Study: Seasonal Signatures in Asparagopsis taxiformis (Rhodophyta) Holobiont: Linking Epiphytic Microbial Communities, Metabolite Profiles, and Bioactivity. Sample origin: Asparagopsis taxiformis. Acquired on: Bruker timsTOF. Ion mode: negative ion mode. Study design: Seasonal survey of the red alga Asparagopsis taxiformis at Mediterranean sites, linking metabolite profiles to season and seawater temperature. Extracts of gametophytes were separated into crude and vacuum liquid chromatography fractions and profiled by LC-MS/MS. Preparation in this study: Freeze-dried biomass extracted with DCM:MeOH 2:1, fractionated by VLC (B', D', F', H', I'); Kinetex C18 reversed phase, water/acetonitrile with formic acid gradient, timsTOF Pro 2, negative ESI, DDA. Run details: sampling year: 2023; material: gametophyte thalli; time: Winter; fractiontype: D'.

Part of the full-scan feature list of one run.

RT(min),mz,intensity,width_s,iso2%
7.80,207.1399,2.5e3,5,-
7.82,263.1661,3.0e3,5,-
7.85,447.1384,2.3e3,8,-
7.85,134.8952,1.1e3,9,-
7.87,322.9947,3.3e3,4,-
7.87,320.0335,1.4e3,4,-
7.87,144.9651,1.3e3,28,-
7.89,347.0161,3.2e3,14,-
7.93,246.8988,2.3e3,121,-
7.93,286.8915,1.9e3,67,-
7.93,138.8755,1.5e3,15,-
8.05,221.1549,3.2e3,27,-
8.05,126.9222,1.8e3,26,-
8.05,535.2130,1.5e3,55,-
8.05,174.8416,1.5e3,21,-
8.08,134.9733,3.0e3,10,-
8.08,701.5955,3.0e3,8,-
8.08,443.1424,2.7e3,33,-
8.08,156.9554,2.5e3,7,-
8.08,343.2681,2.3e3,79,-
8.08,376.2970,2.1e3,8,-
8.08,236.1064,2.1e3,7,-
8.08,391.3118,2.1e3,7,-
8.08,114.9344,2.1e3,65,-
8.08,331.2903,2.0e3,6,-
8.08,211.1345,1.8e3,12,-
8.08,487.1928,1.7e3,6,-
8.08,521.3892,1.7e3,6,-
8.08,116.9625,1.5e3,6,-
8.10,277.2177,2.1e3,6,-
8.10,281.2493,1.4e3,7,-
8.10,617.4841,1.4e3,7,-
8.13,283.2647,3.4e3,7,-
8.13,124.9246,1.7e3,20,-
8.15,354.9015,2.9e3,6,-
8.15,687.5805,1.8e3,8,-
8.18,138.8755,1.8e3,49,-
8.20,666.0604,2.2e3,4,-
8.20,313.2759,2.0e3,4,-
8.20,381.2639,1.7e3,8,-
8.29,138.9409,1.9e3,20,-
8.36,301.1608,2.6e3,8,-
8.42,545.2896,2.8e3,5,-
8.42,220.1473,2.8e3,6,-
8.45,186.9265,3.3e3,5,-
8.47,489.2696,2.2e3,80,-
8.55,469.2398,2.7e3,70,-
8.59,571.3495,2.9e3,7,-
8.59,327.1801,1.7e3,24,-
8.61,433.3333,3.3e3,8,-
8.61,547.3058,2.2e3,6,-
8.61,557.3344,1.5e3,6,-
8.64,134.8949,1.5e3,29,-
8.66,447.3490,2.1e3,5,-
8.68,195.1395,2.7e3,34,-
8.68,624.4777,2.6e3,55,-
8.70,114.9344,1.6e3,37,-
8.74,365.2193,1.5e3,21,-
8.74,244.8283,1.4e3,10,-
8.74,777.5508,1.3e3,26,-
8.83,341.2707,2.3e3,5,-
8.83,368.3177,1.8e3,7,-
8.86,429.3396,2.5e3,5,-
8.86,414.3229,1.8e3,7,-
8.87,447.3488,3.4e3,5,-
8.87,755.5685,3.1e3,61,-
8.87,140.9384,1.3e3,12,-
8.91,725.2140,3.2e3,19,-
8.91,369.2812,2.1e3,67,-
8.91,701.1685,2.0e3,8,-
8.94,727.1964,2.0e3,6,-
8.94,756.5728,1.7e3,37,-
8.99,683.3923,2.3e3,14,-
9.02,167.0719,3.2e3,6,-
9.02,116.9726,1.7e3,70,-
9.04,739.2311,2.9e3,16,-
9.07,715.1850,1.9e3,8,-
9.07,367.1629,1.6e3,23,-
9.09,411.1705,1.9e3,25,-
9.09,444.1774,1.3e3,11,-
9.12,285.2637,2.8e3,30,-
9.12,465.2252,2.4e3,74,-
9.12,841.6051,1.8e3,90,-
9.12,740.6423,1.6e3,40,-
9.12,114.9342,1.4e3,14,-
9.15,409.4057,1.3e3,30,-
9.15,244.8287,1.3e3,22,-
9.20,410.2672,2.4e3,62,-
9.20,682.3347,2.1e3,34,-
9.20,475.2534,1.4e3,22,-
9.20,793.5444,1.4e3,26,-
9.22,487.1937,2.1e3,76,-
9.22,470.2614,1.4e3,45,-
9.25,603.1869,3.2e3,28,-
9.25,484.4376,2.6e3,14,-
9.25,678.2786,2.3e3,28,-
9.25,545.1806,2.1e3,14,-
9.25,792.5493,1.4e3,49,-
9.25,130.9444,1.4e3,14,-
9.28,555.2102,3.0e3,13,-
9.28,617.2027,2.4e3,22,-
9.28,456.2723,2.3e3,30,-
9.28,305.0039,2.1e3,22,-
9.28,509.2047,2.0e3,13,-
9.28,681.6243,1.7e3,96,-
9.28,332.2965,1.6e3,27,-
9.31,469.2879,3.0e3,60,-
9.31,556.3025,1.9e3,22,-
9.31,435.2977,1.3e3,15,-
9.34,802.5776,3.0e3,55,-
9.34,271.2558,1.9e3,13,-
9.34,433.1725,1.3e3,7,-
9.36,127.0016,2.1e3,79,-
9.36,682.3328,2.1e3,12,-
9.36,391.0221,1.9e3,25,-
9.39,447.2389,2.2e3,59,-
9.39,405.0374,2.0e3,20,-
9.41,345.0157,1.9e3,12,-
9.44,734.5917,1.8e3,57,-
9.46,489.1917,2.4e3,74,-
9.46,559.1971,2.4e3,11,-
9.46,599.5454,2.1e3,13,-
9.46,481.3330,1.8e3,7,-
9.46,726.6271,1.6e3,25,-
9.48,523.2201,2.9e3,13,-
9.51,733.5958,2.0e3,56,-
9.57,864.5225,3.4e3,66,-
9.57,547.2928,2.8e3,8,-
9.57,805.5048,1.7e3,64,-
9.57,742.6207,1.3e3,13,-
9.60,417.3407,2.2e3,40,-
9.60,118.9184,2.1e3,89,-
9.60,297.2807,1.8e3,8,-
9.60,138.9403,1.5e3,39,-
9.63,140.9382,1.8e3,30,-
9.63,435.2977,1.6e3,24,-
9.63,515.2822,1.2e3,9,-
9.63,511.2608,1.2e3,12,-
9.65,421.2814,1.4e3,45,-
9.68,328.2860,2.4e3,7,-
9.68,443.1941,2.3e3,13,-
9.70,533.3125,2.6e3,6,-
9.70,549.3081,2.3e3,10,-
9.70,595.3791,1.3e3,17,-
9.75,841.4813,2.4e3,57,-
9.75,465.3373,1.6e3,14,-
9.80,478.3549,1.8e3,6,-
9.80,595.3855,1.6e3,16,-
9.85,291.1609,1.6e3,9,-
9.88,611.2729,2.6e3,12,-
9.91,488.2576,3.2e3,11,-
9.94,345.0164,3.1e3,14,-
9.94,523.3491,2.8e3,9,-
9.94,285.1267,2.6e3,30,-
9.94,560.2791,2.0e3,11,-
9.94,461.3634,1.9e3,28,-
9.94,456.2702,1.9e3,13,-
9.94,563.2490,1.6e3,47,-
9.97,323.2577,2.8e3,7,-
9.97,703.2998,1.8e3,9,-
10.00,725.4414,3.4e3,14,-
10.06,516.3707,3.2e3,11,-
10.09,465.3085,2.1e3,126,-
10.09,392.3128,1.9e3,70,-
10.09,395.3897,1.8e3,51,-
10.12,452.2953,3.2e3,96,-
10.12,626.2718,2.5e3,11,-
10.12,549.4214,1.5e3,20,-
10.15,351.2036,3.3e3,123,-
10.15,819.5505,1.5e3,22,-
10.18,221.1552,2.6e3,24,-
10.18,505.3907,2.3e3,14,-
10.18,556.4588,2.1e3,7,-
10.18,140.9382,1.6e3,22,-
10.21,510.4539,3.2e3,9,-
10.21,829.5708,2.6e3,26,-
10.21,843.5848,2.4e3,31,-
10.21,580.4956,2.2e3,9,-
10.21,570.4715,1.8e3,7,-
10.21,874.5607,1.3e3,22,-
10.21,130.9441,1.2e3,13,-
10.24,673.2970,1.5e3,11,-
10.27,328.2867,3.3e3,9,-
10.30,406.2892,1.8e3,68,-
10.36,953.5978,2.9e3,15,-
10.36,680.5977,1.8e3,9,-
10.36,917.6192,1.7e3,11,-
10.39,367.2629,1.5e3,33,-
10.39,423.4217,1.4e3,37,-
10.42,478.3550,2.7e3,7,-
10.49,405.0374,3.0e3,15,-
10.49,323.2963,3.0e3,11,-
10.49,619.3774,2.6e3,7,-
10.49,556.3069,2.1e3,53,-
10.49,1029.7290,2.0e3,26,-
10.52,687.4988,2.2e3,11,-
10.52,641.3072,1.3e3,13,-
10.54,638.4934,2.9e3,15,57
10.54,100.9338,2.3e3,141,-
10.54,662.5387,1.7e3,9,-
